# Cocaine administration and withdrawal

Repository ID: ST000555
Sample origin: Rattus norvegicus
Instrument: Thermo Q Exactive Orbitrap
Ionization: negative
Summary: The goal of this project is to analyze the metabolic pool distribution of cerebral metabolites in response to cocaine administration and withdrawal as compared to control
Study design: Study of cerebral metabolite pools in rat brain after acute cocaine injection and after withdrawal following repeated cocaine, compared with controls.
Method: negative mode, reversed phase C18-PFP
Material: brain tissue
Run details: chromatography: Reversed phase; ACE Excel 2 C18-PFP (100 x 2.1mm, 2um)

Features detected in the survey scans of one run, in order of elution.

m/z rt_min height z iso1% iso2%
286.2 5.22 9.4e4 1 19 -
265.2 5.22 6.7e4 - - -
357.1 5.22 5.5e4 1 28 -
261.2 5.22 4.3e4 1 24 -
225.2 5.23 5.3e6 1 16 2
297.2 5.23 6.8e5 1 20 -
282.3 5.23 6.2e4 - - -
271.0 5.23 5.9e4 - - -
498.8 5.23 2.5e5 1 36 -
273.1 5.23 8.5e4 - - -
474.7 5.23 8.2e4 1 39 -
501.2 5.23 6.3e4 1 51 17
435.2 5.23 5.1e4 - - -
252.2 5.23 4.8e4 - - -
296.0 5.23 4.7e4 - - -
249.2 5.24 9.6e6 1 19 -
294.9 5.24 1.3e5 - - -
354.9 5.24 7.8e4 1 25 -
441.4 5.24 4.3e4 1 28 15
213.2 5.25 1.2e7 1 14 1
299.2 5.25 1.1e6 1 22 3
259.0 5.25 9.3e4 1 15 -
398.2 5.25 6.8e4 - - -
591.3 5.25 5.7e4 - - -
237.2 5.25 5.7e4 - - -
860.4 5.25 5.2e4 - - -
462.2 5.25 3.9e4 - - -
281.3 5.25 2.5e5 - - -
872.3 5.25 8.2e4 - - -
384.9 5.25 7.3e4 - - -
833.8 5.25 5.6e4 - - -
809.4 5.25 4.3e4 1 48 -
399.0 5.26 1.7e5 1 26 8
233.2 5.26 5.2e4 1 15 -
275.2 5.27 2.6e6 1 20 3
263.3 5.27 4.5e4 - - -
311.2 5.28 5.3e5 1 21 9
888.2 5.28 6.3e4 - - -
395.0 5.28 4.5e4 - - -
251.2 5.29 3.4e6 1 17 -
239.2 5.29 8.8e5 1 16 -
617.3 5.29 5.7e5 1 32 -
518.3 5.29 4.7e4 1 30 -
254.4 5.30 2.1e6 1 18 -
593.3 5.30 6.8e5 1 29 -
886.3 5.30 8.2e4 - - -
885.2 5.30 6.6e4 - - -
847.7 5.30 8.1e4 - - -
645.7 5.30 4.9e4 - - -
227.2 5.31 7.7e6 1 17 2
494.3 5.31 1.6e5 - - -
504.9 5.31 1.4e5 - - -
889.3 5.31 6.6e4 - - -
822.2 5.31 5.1e4 - - -
836.2 5.31 5.0e4 - - -
939.1 5.31 4.4e4 - - -
301.3 5.32 2.5e7 1 19 3
277.3 5.32 1.6e7 1 17 2
569.3 5.32 5.9e5 1 27 5
603.7 5.32 3.3e5 - - -
346.6 5.32 2.5e5 - - -
322.9 5.32 2.0e5 - - -
580.0 5.32 1.8e5 - - -
555.9 5.32 1.4e5 - - -
660.4 5.32 4.5e4 - - -
621.6 5.32 4.0e4 - - -
601.8 5.32 6.7e4 - - -
347.3 5.32 6.5e4 1 11 -
530.9 5.33 6.8e5 1 42 -
265.3 5.33 2.4e5 1 14 -
530.1 5.33 2.0e5 - - -
324.3 5.33 1.3e5 - - -
888.2 5.33 1.3e5 - - -
445.4 5.33 1.0e5 - - -
884.9 5.33 8.3e4 - - -
903.2 5.33 5.8e4 - - -
901.3 5.33 5.6e4 - - -
849.3 5.33 4.9e4 1 74 -
293.3 5.33 4.1e4 - - -
253.2 5.34 7.9e7 1 17 2
506.9 5.34 8.5e6 1 22 6
325.2 5.34 5.4e5 1 25 -
298.2 5.34 2.2e5 - - -
504.4 5.34 6.2e4 - - -
878.1 5.34 3.9e4 - - -
506.2 5.34 1.1e6 - - -
298.9 5.34 8.2e5 1 19 -
871.1 5.34 9.1e4 - - -
495.8 5.34 7.5e4 - - -
699.1 5.34 7.2e4 - - -
351.0 5.34 5.6e4 1 27 -
365.4 5.34 4.9e4 - - -
895.2 5.34 4.6e4 - - -
241.3 5.35 3.6e6 1 14 2
619.3 5.35 1.0e6 1 42 11
520.1 5.35 9.7e4 - - -
496.4 5.35 7.8e4 - - -
287.0 5.35 7.0e4 - - -
521.3 5.35 5.4e4 - - -
920.7 5.35 4.9e4 - - -
